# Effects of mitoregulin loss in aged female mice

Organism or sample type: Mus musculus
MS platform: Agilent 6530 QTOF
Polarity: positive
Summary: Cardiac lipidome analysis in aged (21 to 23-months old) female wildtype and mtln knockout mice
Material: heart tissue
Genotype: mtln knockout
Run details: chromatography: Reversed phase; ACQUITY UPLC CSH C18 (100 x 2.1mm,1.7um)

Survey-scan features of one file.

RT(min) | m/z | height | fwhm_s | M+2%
0.73 | 521.335 | 3.1e4 | 3 | 35
0.74 | 132.077 | 7.5e5 | 6 | -
0.74 | 485.360 | 6.5e5 | 7 | 5
0.74 | 243.184 | 5.8e5 | 7 | -
0.74 | 221.169 | 1.3e5 | 5 | -
0.74 | 265.197 | 5.7e4 | 7 | -
0.74 | 263.146 | 5.5e4 | 4 | -
0.74 | 529.385 | 4.6e4 | 7 | 10
0.75 | 362.760 | 1.5e5 | 9 | -
0.75 | 441.333 | 7.0e4 | 8 | 5
0.75 | 406.787 | 6.8e4 | 9 | -
0.75 | 315.205 | 6.6e4 | 8 | -
0.77 | 202.181 | 8.8e5 | 7 | -
0.77 | 384.774 | 6.8e5 | 9 | -
0.77 | 162.113 | 3.1e5 | 7 | 1
0.77 | 204.123 | 2.3e5 | 7 | 1
0.77 | 229.155 | 2.1e5 | 7 | 1
0.77 | 160.133 | 1.6e5 | 6 | -
0.77 | 768.538 | 1.6e5 | 9 | 10
0.77 | 346.223 | 1.3e5 | 8 | -
0.77 | 629.402 | 1.1e5 | 9 | 10
0.77 | 256.852 | 5.2e4 | 9 | -
0.77 | 246.206 | 5.1e4 | 7 | -
0.77 | 302.197 | 3.1e4 | 9 | -
0.77 | 126.022 | 2.9e4 | 8 | 5
0.78 | 104.107 | 1.3e5 | 7 | -
0.79 | 316.213 | 1.1e6 | 9 | 2
0.79 | 360.239 | 4.7e4 | 8 | -
0.79 | 170.033 | 3.6e4 | 9 | 8
0.80 | 123.055 | 1.2e5 | 12 | -
0.80 | 272.187 | 5.7e4 | 9 | -
0.81 | 248.223 | 3.9e5 | 9 | -
0.81 | 456.795 | 9.0e4 | 12 | -
0.81 | 643.417 | 3.8e4 | 9 | 10
0.81 | 912.580 | 3.3e4 | 9 | 17
0.81 | 637.347 | 2.9e4 | 6 | 14
0.82 | 599.393 | 7.9e5 | 9 | 7
0.82 | 300.200 | 2.8e5 | 9 | -
0.82 | 555.365 | 5.8e4 | 9 | 14
0.82 | 278.187 | 4.5e4 | 10 | -
0.82 | 279.116 | 2.8e4 | 9 | -
0.84 | 221.112 | 2.8e6 | 9 | 5
0.84 | 348.212 | 2.4e5 | 9 | 8
0.84 | 460.255 | 1.0e5 | 11 | -
0.84 | 504.349 | 5.7e4 | 14 | -
0.85 | 238.100 | 8.4e5 | 10 | 33
0.85 | 1051.715 | 3.0e4 | 11 | 21
0.86 | 133.076 | 3.4e5 | 11 | 1
0.86 | 526.363 | 2.6e5 | 14 | -
0.86 | 351.245 | 9.1e4 | 15 | -
0.86 | 548.376 | 2.9e4 | 15 | -
0.87 | 358.258 | 4.5e4 | 11 | -
0.87 | 463.802 | 3.7e4 | 15 | -
0.88 | 882.571 | 2.6e5 | 9 | 14
0.88 | 224.086 | 1.1e5 | 9 | 32
0.88 | 743.433 | 7.2e4 | 12 | 11
0.88 | 372.222 | 3.7e4 | 14 | -
0.88 | 165.048 | 3.3e4 | 8 | 5
0.88 | 294.862 | 3.2e4 | 11 | -
0.90 | 441.790 | 5.6e5 | 11 | -
0.90 | 419.776 | 6.9e4 | 10 | -
0.91 | 598.382 | 5.2e4 | 19 | -
0.92 | 430.244 | 4.2e5 | 9 | 4
0.92 | 574.286 | 2.9e4 | 9 | -
0.92 | 462.245 | 2.7e4 | 9 | -
0.93 | 513.354 | 7.5e4 | 15 | -
0.93 | 257.185 | 3.0e4 | 21 | -
0.94 | 179.063 | 6.7e4 | 9 | 7
0.94 | 244.191 | 3.9e4 | 10 | -
0.94 | 226.180 | 2.8e4 | 9 | -
0.97 | 641.437 | 3.3e4 | 9 | -
0.97 | 399.266 | 3.0e4 | 21 | -
1.01 | 513.810 | 7.1e4 | 18 | -
1.01 | 655.400 | 4.3e4 | 12 | -
1.03 | 205.079 | 1.2e6 | 9 | 5
1.03 | 713.424 | 3.5e5 | 9 | 9
1.03 | 357.216 | 9.1e4 | 10 | -
1.04 | 1165.747 | 6.2e4 | 9 | 24
1.05 | 583.379 | 4.8e5 | 10 | -
1.05 | 389.255 | 1.3e5 | 10 | -
1.05 | 228.195 | 7.2e4 | 11 | -
1.05 | 561.365 | 5.4e4 | 11 | -
1.05 | 234.178 | 3.0e4 | 13 | -
1.05 | 250.178 | 2.7e4 | 9 | -
1.07 | 504.329 | 6.5e4 | 20 | -
1.07 | 698.390 | 2.8e4 | 9 | 14
1.09 | 505.325 | 6.5e4 | 9 | 6
1.09 | 252.166 | 4.1e4 | 9 | -
1.11 | 667.952 | 5.4e4 | 27 | -
1.11 | 398.771 | 3.7e4 | 18 | -
1.13 | 445.637 | 6.9e4 | 14 | -
1.13 | 462.812 | 3.6e4 | 7 | -
1.13 | 299.121 | 3.5e4 | 8 | 7
1.14 | 668.454 | 4.5e4 | 27 | -
1.17 | 453.168 | 2.2e5 | 13 | 10
1.17 | 472.290 | 4.1e4 | 8 | -
1.18 | 514.318 | 5.8e4 | 36 | -
1.18 | 652.302 | 4.1e4 | 10 | 45
1.18 | 638.289 | 4.0e4 | 10 | 40
1.19 | 619.284 | 5.6e4 | 8 | 12
